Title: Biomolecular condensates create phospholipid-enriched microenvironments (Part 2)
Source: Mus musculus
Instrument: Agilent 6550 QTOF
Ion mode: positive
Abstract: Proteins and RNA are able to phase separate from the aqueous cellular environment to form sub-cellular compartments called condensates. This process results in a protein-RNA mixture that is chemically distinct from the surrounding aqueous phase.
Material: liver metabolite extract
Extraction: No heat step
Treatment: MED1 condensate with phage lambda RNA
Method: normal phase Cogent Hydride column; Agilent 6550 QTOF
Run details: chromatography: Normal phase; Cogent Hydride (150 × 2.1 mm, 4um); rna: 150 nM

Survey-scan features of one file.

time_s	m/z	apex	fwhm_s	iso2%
129	374.3	3.0e4	44	-
129	388.3	2.4e4	44	-
129	370.3	2.1e4	21	-
129	197.2	1.7e4	34	-
129	267.2	1.7e4	23	-
130	356.3	2.3e4	19	-
130	237.2	2.2e4	7	-
130	279.2	1.5e4	18	-
131	186.1	1.9e4	4	-
131	245.2	1.8e4	13	-
132	342.3	2.6e4	80	-
133	258.2	2.2e4	22	-
133	288.2	2.1e4	38	-
133	274.2	2.0e4	19	-
134	185.2	1.4e4	14	-
136	861.7	2.4e4	14	-
136	234.1	2.0e4	18	-
136	639.1	1.4e4	6	-
138	202.1	3.1e4	67	-
138	251.2	1.8e4	9	-
138	561.1	1.5e4	9	-
139	728.6	1.7e4	12	-
141	286.2	2.2e4	72	-
142	161.1	1.7e4	6	-
143	199.2	2.7e4	31	-
143	176.1	2.5e4	13	-
143	242.2	1.3e4	7	-
144	212.2	3.1e4	43	-
144	300.1	3.0e4	13	-
144	216.2	2.0e4	24	-
144	185.2	1.5e4	8	-
145	832.6	2.2e4	11	-
146	136.1	2.9e4	37	-
148	190.1	2.6e4	19	-
148	122.1	2.0e4	45	-
148	188.1	1.5e4	6	-
152	902.2	2.3e4	48	-
154	147.1	2.3e4	6	-
154	153.0	1.9e4	11	-
155	772.6	2.3e4	13	-
155	475.3	2.0e4	8	-
156	785.5	1.6e4	9	-
157	315.2	2.6e4	9	-
160	790.6	2.6e4	17	-
161	216.2	2.5e4	27	-
161	383.3	1.8e4	33	-
161	259.2	1.8e4	27	-
162	197.1	2.2e4	48	-
162	258.2	2.0e4	28	-
162	383.3	1.6e4	10	-
163	315.2	3.4e4	14	-
163	276.2	2.4e4	58	-
163	111.0	2.2e4	28	-
163	211.2	2.1e4	40	-
163	169.1	2.0e4	21	-
163	109.1	1.9e4	28	-
163	274.2	1.8e4	24	-
163	197.2	1.5e4	4	-
164	325.3	3.5e4	24	-
164	162.1	2.7e4	12	-
164	637.3	2.0e4	19	-
164	288.2	2.0e4	25	-
164	339.3	1.8e4	7	-
164	655.3	1.8e4	17	-
165	97.1	2.3e4	28	-
165	416.2	1.9e4	27	-
166	281.2	1.6e4	11	-
167	702.5	2.9e4	29	-
167	237.2	2.4e4	54	-
167	273.2	2.2e4	23	-
167	402.3	1.8e4	23	-
167	353.3	1.8e4	34	-
167	370.3	1.7e4	11	-
168	259.2	2.3e4	28	-
168	225.2	2.1e4	47	-
168	267.2	2.1e4	35	-
168	232.2	2.0e4	20	-
168	251.2	1.9e4	29	-
168	202.1	1.7e4	18	-
169	167.1	2.6e4	59	-
169	239.2	2.3e4	43	-
169	332.2	2.2e4	58	-
169	816.6	2.1e4	17	-
169	142.0	2.1e4	10	-
169	253.2	2.1e4	49	-
169	388.3	2.0e4	29	-
169	215.1	1.9e4	23	-
169	270.3	1.8e4	27	-
169	876.7	1.8e4	4	-
170	371.3	2.5e4	72	-
170	183.1	2.0e4	36	-
170	302.2	2.0e4	36	-
170	185.1	1.8e4	27	-
171	200.1	2.0e4	17	-
171	367.3	1.7e4	28	-
173	329.3	2.9e4	64	-
173	316.3	2.0e4	55	-
174	287.2	2.6e4	42	-
175	315.3	3.5e4	24	-
175	343.3	2.7e4	43	-
175	199.2	2.2e4	43	-
175	318.2	1.9e4	23	-
175	356.3	1.8e4	41	-
175	298.3	1.5e4	5	-
176	153.1	3.0e4	18	-
176	432.2	2.7e4	69	-
176	386.3	1.7e4	12	-
177	325.3	3.4e4	66	-
179	397.4	1.4e4	8	-
182	357.3	2.1e4	30	-
182	218.1	2.0e4	13	-
182	122.1	1.9e4	17	-
182	345.1	1.6e4	15	-
182	482.4	1.4e4	18	-
183	697.3	1.9e4	19	-
183	438.4	1.6e4	19	-
184	948.7	3.5e4	15	-
185	834.6	1.9e4	14	-
187	931.2	3.5e4	48	-
187	746.6	2.6e4	24	-
192	902.2	2.2e4	39	-
193	860.7	2.7e4	20	-
194	315.3	2.8e4	6	-
195	558.1	2.1e4	9	-
197	266.1	3.3e4	17	-
198	195.1	3.4e4	33	-
201	287.2	2.3e4	12	-
201	360.3	1.9e4	20	-
202	273.2	1.6e4	5	-
203	372.3	1.7e4	19	-
204	315.3	2.7e4	28	-
206	287.2	1.9e4	15	-
208	266.1	1.8e4	7	-
212	120.1	1.8e4	6	-
213	301.2	2.4e4	18	-
213	790.6	1.9e4	15	-
214	992.7	2.2e4	10	-
214	246.2	1.9e4	18	-
219	904.7	2.3e4	13	-
220	232.1	2.2e4	12	-
220	145.1	1.7e4	7	-
221	553.2	2.5e4	11	-
222	245.1	2.7e4	11	-
223	143.1	1.8e4	7	-
224	877.2	2.5e4	14	-
225	129.1	2.5e4	52	-
244	191.0	2.5e4	8	-
245	654.3	2.6e4	15	-
246	177.1	3.0e4	30	-
268	241.2	2.7e4	11	-
273	241.2	3.1e4	44	-
279	654.3	2.0e4	20	-
284	285.2	2.3e4	13	-
284	299.3	2.3e4	7	-
285	227.2	3.1e4	57	-
285	609.1	2.6e4	30	-
285	213.2	2.5e4	29	-
286	353.2	2.8e4	39	-
287	342.0	2.7e4	29	-
287	255.2	2.6e4	39	-
287	297.2	2.5e4	31	-
287	271.2	2.2e4	17	-
288	297.3	2.4e4	27	-
288	283.3	2.3e4	21	-
289	332.1	3.3e4	50	-
291	61.0	2.9e4	57	-
294	213.2	2.5e4	29	-
294	313.3	2.5e4	30	-
294	283.2	2.3e4	31	-
294	271.2	2.2e4	18	-
295	269.2	2.7e4	46	-
296	241.2	3.5e4	43	-
296	255.2	3.4e4	56	-
296	285.2	2.7e4	15	-
296	333.1	2.3e4	27	-
296	931.2	2.2e4	18	-
299	121.1	2.3e4	25	-
303	285.2	2.5e4	8	-
306	925.2	2.8e4	10	-
316	168.0	2.7e4	9	-
319	241.2	2.6e4	20	-
319	992.2	2.4e4	6	-
324	269.2	2.6e4	14	-
325	346.0	2.6e4	24	-
326	638.1	2.4e4	9	-
327	901.2	2.5e4	36	-
328	332.1	3.1e4	42	-
328	333.1	2.3e4	10	-
333	270.1	2.5e4	6	-
337	289.1	2.2e4	8	-
399	1335.3	3.5e4	8	-
399	1043.2	2.7e4	4	-
399	962.2	2.3e4	7	-
400	418.2	2.8e4	4	-
400	918.2	2.5e4	4	-
404	961.2	3.6e4	13	-
425	418.2	3.0e4	5	-
445	520.3	2.9e4	5	-
490	608.1	3.2e4	17	-
495	901.2	2.8e4	45	-
